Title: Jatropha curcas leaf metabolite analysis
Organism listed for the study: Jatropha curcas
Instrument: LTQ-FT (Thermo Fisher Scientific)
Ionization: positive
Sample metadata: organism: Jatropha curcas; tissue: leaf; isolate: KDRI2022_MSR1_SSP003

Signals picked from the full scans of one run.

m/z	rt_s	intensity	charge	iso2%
277.055	1869	1.1e4	-	-
1111.739	1869	8.6e3	-	-
277.058	1869	8.5e3	-	-
415.091	1869	8.4e3	-	-
334.070	1869	7.2e3	-	-
443.607	1869	6.4e3	2	-
909.186	1869	6.1e3	-	-
269.809	1869	5.6e3	-	-
452.596	1869	5.2e3	-	-
405.459	1869	5.0e3	-	-
337.062	1869	4.5e3	-	-
1100.165	1869	4.3e3	2	-
283.054	1869	3.6e3	-	-
884.176	1871	2.2e4	2	-
452.073	1871	1.9e4	2	-
307.998	1871	1.8e4	-	-
1026.469	1871	1.8e4	2	-
379.081	1871	1.5e4	-	-
313.064	1871	1.4e4	-	-
1319.811	1871	1.3e4	-	-
217.057	1871	1.3e4	-	-
227.544	1871	1.1e4	-	-
359.747	1871	1.0e4	-	-
227.548	1871	1.0e4	-	-
1319.185	1871	9.2e3	-	-
367.081	1871	9.1e3	-	-
539.640	1871	9.0e3	-	-
379.029	1871	8.8e3	-	-
271.183	1871	8.3e3	-	-
227.549	1871	7.3e3	-	-
397.081	1871	7.1e3	-	-
277.562	1871	7.1e3	-	-
334.062	1871	6.6e3	-	-
626.279	1871	5.5e3	-	-
443.581	1871	5.0e3	-	-
452.580	1871	4.7e3	-	-
517.048	1871	3.8e3	-	-
903.112	1872	1.2e4	1	-
812.422	1872	6.1e3	-	-
433.092	1873	1.8e4	-	-
